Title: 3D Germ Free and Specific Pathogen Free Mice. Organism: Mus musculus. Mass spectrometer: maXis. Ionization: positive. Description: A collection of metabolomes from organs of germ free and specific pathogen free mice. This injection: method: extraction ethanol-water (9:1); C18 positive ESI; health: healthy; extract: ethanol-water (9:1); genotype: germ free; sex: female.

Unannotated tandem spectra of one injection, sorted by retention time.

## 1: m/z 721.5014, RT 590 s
{184.071, 17}, {439.947, 15}, {495.268, 59}, {551.325, 63}, {552.328, 25},
{607.391, 71}, {608.393, 26}, {663.452, 53}, {664.447, 18}, {685.436, 100}

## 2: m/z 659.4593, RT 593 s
{87.046, 19}, {269.157, 15}, {381.274, 16}, {439.204, 28}, {495.266, 100},
{551.329, 84}, {599.444, 16}, {600.464, 21}, {607.396, 53}, {659.461, 80}

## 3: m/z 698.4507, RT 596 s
{87.047, 17}, {108.084, 12}, {230.145, 12}, {261.172, 23}, {305.250, 14},
{307.177, 14}, {413.266, 27}, {414.273, 23}, {696.476, 12}, {698.448, 100}

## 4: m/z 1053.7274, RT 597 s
{149.024, 55}, {150.032, 33}, {167.035, 53}, {279.157, 37}, {391.283, 80},
{392.285, 31}, {393.303, 48}, {663.452, 36}, {685.436, 100}, {686.436, 42}

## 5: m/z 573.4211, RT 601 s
{177.087, 27}, {220.129, 14}, {331.159, 16}, {331.227, 13}, {359.234, 17},
{460.266, 18}, {461.294, 18}, {462.295, 16}, {571.422, 25}, {573.423, 100}

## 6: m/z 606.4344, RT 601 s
{217.122, 47}, {235.131, 41}, {258.148, 65}, {259.147, 30}, {276.161, 100},
{322.164, 34}, {336.182, 64}, {434.290, 76}, {435.293, 46}, {606.437, 66}

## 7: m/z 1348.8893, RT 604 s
{352.900, 7}, {577.478, 6}, {663.457, 7}, {665.472, 9}, {674.994, 6},
{685.437, 100}, {686.442, 46}, {687.460, 7}, {703.449, 6}, {1348.903, 9}

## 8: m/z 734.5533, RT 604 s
{87.046, 19}, {184.074, 100}, {185.078, 16}, {207.215, 16}, {352.172, 18},
{423.318, 18}, {430.289, 15}, {530.980, 16}, {607.837, 20}, {663.444, 15}

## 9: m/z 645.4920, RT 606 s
{115.073, 10}, {117.093, 12}, {155.183, 12}, {157.120, 11}, {223.063, 11},
{252.266, 11}, {543.221, 11}, {573.444, 14}, {643.848, 10}, {645.493, 100}

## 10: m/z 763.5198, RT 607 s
{101.073, 12}, {108.090, 10}, {184.075, 100}, {203.132, 9}, {578.508, 10},
{623.508, 10}, {624.501, 9}, {760.500, 10}, {761.495, 16}, {761.574, 16}

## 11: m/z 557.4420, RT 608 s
{133.069, 5}, {159.117, 5}, {252.171, 5}, {323.178, 5}, {357.158, 5},
{395.725, 6}, {439.944, 5}, {488.737, 5}, {538.486, 6}, {557.437, 100}

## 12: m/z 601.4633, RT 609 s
{77.037, 11}, {87.046, 14}, {129.057, 12}, {133.080, 12}, {183.040, 13},
{214.113, 12}, {369.050, 12}, {437.336, 12}, {458.291, 11}, {601.466, 100}

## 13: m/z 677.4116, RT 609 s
{239.093, 24}, {495.268, 47}, {496.269, 18}, {551.325, 100}, {552.326, 21},
{607.389, 60}, {608.391, 19}, {663.451, 23}, {664.452, 25}, {677.413, 65}

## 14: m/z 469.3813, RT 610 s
{80.950, 9}, {96.879, 8}, {256.863, 8}, {267.143, 8}, {281.137, 7},
{301.176, 7}, {335.412, 7}, {410.655, 8}, {467.551, 9}, {469.383, 100}

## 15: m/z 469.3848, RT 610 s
{137.103, 4}, {163.111, 4}, {195.104, 4}, {217.022, 5}, {305.087, 4},
{334.234, 4}, {336.665, 4}, {405.163, 4}, {466.546, 4}, {469.385, 100}

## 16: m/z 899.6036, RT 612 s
{137.994, 5}, {219.177, 23}, {220.179, 5}, {242.280, 4}, {259.160, 4},
{342.208, 4}, {394.243, 4}, {408.255, 4}, {617.346, 4}, {899.604, 100}

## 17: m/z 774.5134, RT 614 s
{115.079, 7}, {117.090, 11}, {184.071, 17}, {185.118, 7}, {316.152, 8},
{334.161, 8}, {714.501, 11}, {770.510, 8}, {772.502, 10}, {774.510, 100}

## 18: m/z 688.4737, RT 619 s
{251.092, 10}, {308.144, 10}, {516.323, 10}, {576.352, 15}, {628.453, 22},
{629.455, 10}, {685.432, 41}, {685.561, 9}, {686.447, 41}, {688.472, 100}

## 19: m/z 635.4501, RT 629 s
{87.047, 13}, {109.103, 14}, {403.203, 15}, {510.552, 19}, {521.310, 14},
{523.319, 33}, {632.419, 17}, {633.434, 36}, {633.502, 14}, {635.451, 100}

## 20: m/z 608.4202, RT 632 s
{146.074, 52}, {223.062, 53}, {226.130, 47}, {275.876, 63}, {303.001, 48},
{493.282, 49}, {605.394, 85}, {605.564, 52}, {606.404, 64}, {608.419, 100}

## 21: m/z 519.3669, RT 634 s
{283.269, 17}, {351.121, 15}, {407.243, 47}, {407.498, 17}, {408.243, 29},
{469.055, 16}, {481.281, 16}, {517.329, 18}, {517.380, 27}, {519.368, 100}

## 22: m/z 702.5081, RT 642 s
{117.093, 21}, {149.044, 21}, {158.969, 25}, {199.927, 22}, {222.775, 21},
{459.322, 22}, {590.386, 24}, {681.944, 21}, {690.171, 24}, {702.511, 100}

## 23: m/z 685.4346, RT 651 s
{87.051, 22}, {117.097, 19}, {200.117, 26}, {263.130, 18}, {374.236, 16},
{445.280, 18}, {632.963, 17}, {682.459, 20}, {683.438, 33}, {685.437, 100}

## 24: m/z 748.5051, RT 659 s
{90.975, 27}, {177.128, 28}, {185.128, 27}, {206.137, 28}, {299.152, 25},
{622.710, 27}, {710.376, 29}, {745.554, 27}, {746.559, 47}, {748.508, 100}

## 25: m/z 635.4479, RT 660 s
{169.075, 7}, {282.321, 8}, {521.307, 19}, {522.309, 7}, {523.323, 25},
{524.332, 7}, {580.385, 7}, {633.435, 76}, {633.509, 7}, {635.449, 100}

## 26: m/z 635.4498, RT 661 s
{87.045, 8}, {282.328, 5}, {521.309, 10}, {522.315, 8}, {523.324, 11},
{524.337, 5}, {632.401, 6}, {633.435, 25}, {633.527, 6}, {635.451, 100}

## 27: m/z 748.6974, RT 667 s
{171.190, 8}, {340.292, 8}, {419.358, 7}, {443.385, 9}, {554.529, 8},
{688.661, 20}, {689.657, 15}, {744.729, 9}, {745.725, 9}, {748.696, 100}

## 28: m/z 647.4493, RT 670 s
{190.128, 8}, {216.923, 8}, {228.015, 8}, {294.141, 15}, {312.836, 8},
{350.160, 15}, {462.291, 9}, {519.356, 7}, {587.432, 10}, {647.449, 100}

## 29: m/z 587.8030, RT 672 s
{190.987, 7}, {207.036, 6}, {309.260, 7}, {419.073, 7}, {430.886, 6},
{567.631, 7}, {570.035, 8}, {585.503, 8}, {585.739, 8}, {587.804, 100}

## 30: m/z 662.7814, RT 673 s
{108.137, 13}, {134.074, 12}, {166.170, 14}, {199.075, 12}, {230.145, 10},
{345.365, 13}, {427.434, 11}, {464.399, 11}, {550.611, 23}, {662.780, 100}
